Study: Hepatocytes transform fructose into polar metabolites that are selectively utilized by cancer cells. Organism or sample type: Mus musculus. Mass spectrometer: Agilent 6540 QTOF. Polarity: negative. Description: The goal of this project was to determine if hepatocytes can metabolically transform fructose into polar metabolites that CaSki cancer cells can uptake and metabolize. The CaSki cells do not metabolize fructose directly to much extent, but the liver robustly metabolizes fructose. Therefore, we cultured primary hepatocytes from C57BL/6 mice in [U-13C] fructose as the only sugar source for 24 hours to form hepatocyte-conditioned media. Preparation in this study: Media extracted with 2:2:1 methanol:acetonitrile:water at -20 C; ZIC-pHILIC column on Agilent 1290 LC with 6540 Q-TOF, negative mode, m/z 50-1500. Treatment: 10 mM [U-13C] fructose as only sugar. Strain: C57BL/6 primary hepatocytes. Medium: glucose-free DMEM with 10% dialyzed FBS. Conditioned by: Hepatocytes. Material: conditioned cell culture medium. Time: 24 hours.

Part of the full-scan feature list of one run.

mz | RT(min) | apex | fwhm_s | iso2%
120.013 | 10.24 | 6.8e2 | 14 | -
328.909 | 10.26 | 1.6e3 | 120 | -
193.029 | 10.26 | 1.1e3 | 6 | -
436.969 | 10.26 | 9.2e2 | 7 | -
458.947 | 10.26 | 8.4e2 | 7 | -
261.003 | 10.26 | 8.0e2 | 10 | -
230.998 | 10.28 | 2.0e3 | 8 | -
203.058 | 10.29 | 7.1e2 | 9 | -
494.979 | 10.29 | 6.8e2 | 7 | -
481.113 | 10.31 | 1.9e3 | 11 | -
336.999 | 10.31 | 1.1e3 | 9 | -
160.026 | 10.31 | 8.1e2 | 19 | -
123.993 | 10.31 | 5.7e2 | 5 | -
438.970 | 10.33 | 1.2e3 | 30 | -
280.992 | 10.33 | 1.2e3 | 18 | -
161.009 | 10.33 | 1.1e3 | 33 | -
345.992 | 10.33 | 5.6e2 | 5 | -
242.997 | 10.34 | 1.1e3 | 5 | -
229.005 | 10.34 | 8.2e2 | 8 | -
218.991 | 10.34 | 6.6e2 | 7 | -
78.960 | 10.36 | 1.6e3 | 13 | -
186.969 | 10.36 | 9.4e2 | 10 | -
314.898 | 10.36 | 8.3e2 | 14 | -
390.986 | 10.36 | 7.0e2 | 14 | -
330.910 | 10.38 | 1.6e3 | 81 | -
204.053 | 10.38 | 9.6e2 | 9 | -
238.926 | 10.38 | 7.2e2 | 17 | -
866.863 | 10.39 | 8.7e2 | 7 | -
185.081 | 10.39 | 7.6e2 | 14 | -
152.991 | 10.39 | 6.3e2 | 5 | -
130.997 | 10.39 | 5.8e2 | 6 | -
178.951 | 10.41 | 9.1e2 | 8 | -
488.965 | 10.41 | 9.0e2 | 22 | -
161.045 | 10.41 | 8.5e2 | 17 | -
290.995 | 10.41 | 7.7e2 | 12 | -
105.970 | 10.41 | 7.5e2 | 16 | -
182.997 | 10.43 | 1.2e3 | 43 | -
87.009 | 10.43 | 6.9e2 | 44 | -
262.959 | 10.44 | 1.5e3 | 12 | -
158.994 | 10.44 | 9.3e2 | 24 | -
207.023 | 10.44 | 8.2e2 | 6 | -
866.355 | 10.44 | 7.2e2 | 11 | -
325.182 | 10.44 | 5.6e2 | 10 | -
252.937 | 10.46 | 1.9e3 | 21 | -
210.982 | 10.46 | 1.2e3 | 18 | -
198.991 | 10.46 | 7.8e2 | 13 | -
241.001 | 10.48 | 9.1e2 | 5 | -
236.934 | 10.49 | 9.6e2 | 11 | -
325.188 | 10.49 | 5.9e2 | 14 | -
165.031 | 10.51 | 9.6e2 | 23 | -
176.962 | 10.51 | 8.7e2 | 5 | -
428.839 | 10.51 | 5.7e2 | 21 | -
193.033 | 10.53 | 1.1e3 | 21 | -
372.969 | 10.53 | 7.4e2 | 6 | -
338.906 | 10.53 | 7.2e2 | 16 | -
340.989 | 10.53 | 7.1e2 | 11 | -
129.017 | 10.53 | 7.0e2 | 22 | -
315.976 | 10.53 | 5.6e2 | 15 | -
242.055 | 10.54 | 6.1e2 | 7 | -
154.065 | 10.56 | 1.0e3 | 17 | -
203.056 | 10.56 | 9.1e2 | 9 | -
290.991 | 10.56 | 6.7e2 | 7 | -
257.943 | 10.56 | 6.5e2 | 17 | -
280.988 | 10.58 | 1.3e3 | 8 | -
194.868 | 10.58 | 6.6e2 | 7 | -
71.014 | 10.58 | 6.5e2 | 15 | -
214.834 | 10.58 | 6.4e2 | 22 | -
394.884 | 10.58 | 6.3e2 | 7 | -
256.237 | 10.58 | 5.9e2 | 8 | -
158.993 | 10.59 | 1.2e3 | 24 | -
494.972 | 10.59 | 8.4e2 | 52 | -
282.018 | 10.59 | 6.1e2 | 10 | -
262.008 | 10.61 | 1.8e3 | 12 | -
230.991 | 10.61 | 1.8e3 | 66 | -
156.949 | 10.61 | 6.8e2 | 24 | -
196.868 | 10.61 | 5.9e2 | 18 | -
137.030 | 10.63 | 1.8e3 | 7 | -
235.996 | 10.63 | 8.1e2 | 9 | -
190.024 | 10.63 | 5.7e2 | 16 | -
239.999 | 10.64 | 5.9e2 | 9 | -
161.011 | 10.66 | 1.5e3 | 32 | -
106.006 | 10.66 | 7.2e2 | 39 | -
340.986 | 10.66 | 6.1e2 | 14 | -
272.933 | 10.68 | 1.5e3 | 5 | -
107.937 | 10.68 | 6.7e2 | 78 | -
265.045 | 10.69 | 6.7e2 | 6 | -
294.004 | 10.69 | 5.6e2 | 11 | -
213.037 | 10.71 | 1.2e3 | 12 | -
175.962 | 10.71 | 1.0e3 | 37 | -
684.274 | 10.73 | 5.7e2 | 27 | -
210.026 | 10.74 | 9.3e2 | 6 | -
156.953 | 10.74 | 8.2e2 | 9 | -
177.004 | 10.76 | 1.5e3 | 9 | -
262.957 | 10.76 | 9.7e2 | 21 | -
280.992 | 10.76 | 8.9e2 | 7 | -
982.001 | 10.76 | 8.2e2 | 14 | -
198.995 | 10.78 | 1.0e3 | 9 | -
290.990 | 10.78 | 7.7e2 | 11 | -
338.909 | 10.78 | 7.4e2 | 11 | -
142.016 | 10.78 | 6.9e2 | 15 | -
186.967 | 10.78 | 6.4e2 | 10 | -
312.904 | 10.78 | 5.9e2 | 14 | -
177.040 | 10.79 | 1.2e3 | 14 | -
161.044 | 10.79 | 8.8e2 | 24 | -
166.981 | 10.79 | 7.1e2 | 7 | -
467.095 | 10.81 | 1.1e3 | 6 | -
165.025 | 10.81 | 7.1e2 | 10 | -
390.985 | 10.81 | 6.0e2 | 24 | -
170.995 | 10.83 | 1.7e3 | 67 | -
283.265 | 10.83 | 1.3e3 | 7 | -
252.936 | 10.84 | 2.0e3 | 19 | -
438.971 | 10.84 | 1.4e3 | 31 | -
274.883 | 10.84 | 7.3e2 | 9 | -
470.885 | 10.84 | 6.7e2 | 18 | -
372.971 | 10.86 | 8.9e2 | 44 | -
240.997 | 10.86 | 8.8e2 | 12 | -
488.968 | 10.86 | 8.6e2 | 41 | -
191.172 | 10.86 | 7.1e2 | 10 | -
198.990 | 10.88 | 7.7e2 | 5 | -
111.007 | 10.89 | 9.8e2 | 38 | -
982.003 | 10.89 | 9.7e2 | 256 | -
191.135 | 10.91 | 1.3e3 | 28 | -
203.055 | 10.91 | 7.4e2 | 9 | -
178.947 | 10.93 | 7.2e2 | 9 | -
314.891 | 10.93 | 5.7e2 | 14 | -
257.943 | 10.93 | 5.6e2 | 18 | -
482.104 | 10.94 | 7.1e2 | 7 | -
417.845 | 10.94 | 6.1e2 | 17 | -
490.969 | 10.96 | 1.5e3 | 64 | -
294.907 | 10.96 | 6.7e2 | 7 | -
461.898 | 10.96 | 6.7e2 | 15 | -
149.011 | 10.98 | 1.8e3 | 47 | -
142.017 | 10.98 | 8.7e2 | 23 | -
114.937 | 10.98 | 7.2e2 | 88 | -
185.080 | 10.98 | 5.9e2 | 21 | -
168.987 | 10.99 | 1.4e3 | 12 | -
270.933 | 10.99 | 9.1e2 | 12 | -
328.907 | 11.03 | 1.8e3 | 60 | -
388.973 | 11.03 | 1.6e3 | 79 | -
314.950 | 11.03 | 6.2e2 | 10 | -
98.966 | 11.04 | 1.9e3 | 37 | -
161.010 | 11.04 | 1.2e3 | 11 | -
147.032 | 11.04 | 1.1e3 | 22 | -
105.968 | 11.04 | 1.0e3 | 67 | -
570.850 | 11.04 | 6.8e2 | 17 | -
338.974 | 11.06 | 1.8e3 | 93 | -
441.101 | 11.06 | 7.7e2 | 11 | -
158.009 | 11.06 | 5.9e2 | 17 | -
561.883 | 11.06 | 5.7e2 | 5 | -
158.991 | 11.08 | 9.5e2 | 22 | -
394.879 | 11.08 | 6.7e2 | 9 | -
117.955 | 11.08 | 6.5e2 | 29 | -
214.834 | 11.08 | 6.1e2 | 9 | -
274.929 | 11.09 | 1.8e3 | 22 | -
746.817 | 11.09 | 8.6e2 | 44 | -
156.950 | 11.13 | 1.0e3 | 8 | -
107.936 | 11.13 | 7.4e2 | 23 | -
140.985 | 11.14 | 1.4e3 | 27 | -
351.928 | 11.14 | 5.6e2 | 17 | -
290.990 | 11.16 | 9.3e2 | 18 | -
340.990 | 11.16 | 7.5e2 | 21 | -
134.019 | 11.16 | 5.9e2 | 15 | -
178.945 | 11.16 | 5.9e2 | 9 | -
570.853 | 11.18 | 8.0e2 | 32 | -
228.997 | 11.18 | 6.1e2 | 10 | -
488.959 | 11.19 | 8.8e2 | 8 | -
198.995 | 11.19 | 8.5e2 | 27 | -
90.972 | 11.19 | 5.8e2 | 15 | -
106.003 | 11.19 | 5.6e2 | 7 | -
426.838 | 11.21 | 5.7e2 | 14 | -
266.974 | 11.21 | 5.7e2 | 9 | -
105.938 | 11.23 | 1.4e3 | 111 | -
444.976 | 11.23 | 1.4e3 | 86 | -
112.986 | 11.23 | 9.8e2 | 109 | -
351.315 | 11.23 | 8.2e2 | 7 | -
366.983 | 11.23 | 7.4e2 | 15 | -
215.050 | 11.23 | 7.2e2 | 8 | -
193.030 | 11.24 | 1.3e3 | 71 | -
216.984 | 11.24 | 6.1e2 | 5 | -
129.019 | 11.26 | 6.2e2 | 9 | -
368.063 | 11.28 | 1.8e3 | 11 | -
207.018 | 11.28 | 1.6e3 | 61 | -
168.985 | 11.28 | 1.4e3 | 7 | -
160.952 | 11.28 | 1.1e3 | 13 | -
623.027 | 11.28 | 7.7e2 | 10 | -
338.910 | 11.28 | 6.5e2 | 11 | -
390.982 | 11.28 | 6.4e2 | 7 | -
179.015 | 11.28 | 6.2e2 | 12 | -
777.010 | 11.29 | 1.0e3 | 11 | -
447.065 | 11.29 | 7.0e2 | 8 | -
106.006 | 11.29 | 6.9e2 | 5 | -
140.986 | 11.31 | 1.0e3 | 8 | -
429.089 | 11.31 | 9.9e2 | 6 | -
407.127 | 11.31 | 6.9e2 | 8 | -
194.869 | 11.31 | 6.6e2 | 41 | -
283.267 | 11.33 | 1.5e3 | 59 | -
490.967 | 11.33 | 1.4e3 | 39 | -
252.936 | 11.33 | 1.3e3 | 4 | -
173.009 | 11.33 | 1.1e3 | 11 | -
280.988 | 11.33 | 1.1e3 | 19 | -
